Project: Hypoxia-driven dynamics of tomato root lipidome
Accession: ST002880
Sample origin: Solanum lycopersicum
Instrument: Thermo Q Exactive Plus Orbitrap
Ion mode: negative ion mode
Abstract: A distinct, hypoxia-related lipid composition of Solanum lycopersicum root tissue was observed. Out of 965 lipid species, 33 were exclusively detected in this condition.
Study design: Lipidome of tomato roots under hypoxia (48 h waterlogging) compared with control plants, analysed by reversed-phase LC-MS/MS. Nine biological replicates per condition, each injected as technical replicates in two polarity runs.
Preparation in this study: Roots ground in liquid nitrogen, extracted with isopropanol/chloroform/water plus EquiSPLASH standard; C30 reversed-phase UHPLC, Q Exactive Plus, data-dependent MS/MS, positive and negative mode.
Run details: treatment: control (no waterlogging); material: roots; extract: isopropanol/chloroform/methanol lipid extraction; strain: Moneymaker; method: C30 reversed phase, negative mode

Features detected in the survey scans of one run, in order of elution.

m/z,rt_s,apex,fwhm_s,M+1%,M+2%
683.4746,549,1.2e5,17,48,-
112.9464,549,7.0e4,10,-,-
144.8674,551,5.8e4,10,-,-
115.9604,552,2.9e5,38,-,-
144.9793,552,1.6e5,36,-,-
161.9126,552,5.6e4,54,-,-
100.9246,554,6.4e5,38,-,-
117.9238,554,2.6e5,56,-,-
145.0860,554,1.2e5,215,-,-
201.8489,554,8.5e4,18,-,-
116.8873,554,5.8e4,10,-,-
213.9103,555,3.3e5,197,13,-
304.8987,555,2.8e5,33,-,-
837.4840,555,1.9e5,8,52,-
115.9154,555,1.9e5,35,-,-
210.9160,555,1.5e5,67,-,-
246.8237,555,8.6e4,13,-,-
214.9089,555,8.4e4,64,-,-
336.8559,557,4.2e5,60,13,-
853.4880,557,3.0e5,8,57,-
335.8562,557,1.8e5,57,-,-
389.3429,557,9.2e4,14,-,-
314.8616,557,7.7e4,14,-,-
127.0388,557,7.3e4,32,-,-
218.8490,557,6.4e4,19,-,-
535.3216,559,2.5e5,14,-,-
335.9125,559,7.4e4,13,-,-
162.9303,559,7.2e4,13,-,-
695.3044,559,6.6e4,16,-,-
193.9309,559,6.1e4,21,-,-
829.4294,560,1.8e5,16,58,35
715.4522,562,2.4e5,14,39,12
417.8760,563,2.6e5,33,41,17
113.0241,563,7.7e4,18,-,-
818.5554,563,7.5e4,14,59,-
536.3725,565,6.6e5,14,28,-
736.4931,565,6.5e5,10,45,11
401.8809,565,6.5e4,32,-,-
213.9185,565,5.6e4,62,-,-
789.4802,567,2.6e5,14,46,11
114.9328,568,6.5e5,13,-,-
112.9801,568,1.3e5,29,-,-
293.8700,568,6.7e4,16,-,-
816.5399,571,6.1e4,11,-,-
144.9164,573,8.7e4,14,-,-
158.8922,573,5.8e4,40,-,-
697.4906,575,1.3e5,14,45,-
842.5559,576,5.6e4,22,-,-
112.9882,578,1.4e5,30,-,-
607.4219,578,1.1e5,14,63,-
116.9315,578,1.1e5,33,-,-
515.3315,579,3.1e5,13,40,-
115.9595,579,1.8e5,17,-,-
159.0400,579,1.2e5,21,-,-
561.3372,579,7.0e4,11,-,-
730.5036,581,9.0e4,8,-,-
675.3148,581,6.2e4,11,48,-
115.9156,582,1.6e5,32,-,-
765.4718,582,1.2e5,13,45,-
159.9818,582,6.5e4,60,-,-
112.9801,584,1.5e5,16,-,-
130.9278,586,4.3e5,11,-,-
762.4720,586,2.0e5,17,55,-
112.9449,586,1.5e5,13,-,-
158.9089,586,1.3e5,13,-,-
803.1972,586,5.8e4,21,-,-
796.5142,587,1.4e5,14,46,-
116.9238,587,1.3e5,33,-,-
193.0274,587,6.4e4,78,-,-
589.2779,589,2.6e5,11,48,18
437.3427,589,1.7e5,14,39,-
148.9381,589,1.2e5,33,-,-
116.9312,589,1.1e5,19,-,-
475.3003,590,5.2e5,13,33,-
619.4220,590,3.2e5,16,47,-
683.4748,590,3.0e5,8,31,-
543.2877,590,2.6e5,13,29,-
673.4258,590,1.5e5,16,35,-
776.4877,590,1.2e5,16,41,-
719.4322,590,9.5e4,14,-,-
833.4096,590,7.4e4,11,50,-
158.9833,590,6.9e4,48,-,-
113.0233,592,2.1e5,13,-,-
115.9605,592,1.9e5,21,-,-
115.9151,592,1.7e5,27,-,-
158.9677,592,1.6e5,40,-,-
159.0400,592,1.3e5,21,-,-
116.9678,592,1.0e5,24,-,-
144.9793,592,9.6e4,29,-,-
150.0009,594,1.8e5,161,-,-
116.9690,594,8.4e4,27,-,-
455.3103,594,7.4e4,14,-,-
543.3631,594,7.3e4,13,-,-
544.3883,594,5.9e4,13,-,-
112.9882,595,1.7e5,82,-,-
476.1762,595,7.2e4,22,40,-
145.0397,595,6.7e4,22,-,-
730.5053,595,6.7e4,11,-,-
116.9316,597,1.1e5,14,-,-
132.9725,597,5.8e4,19,-,-
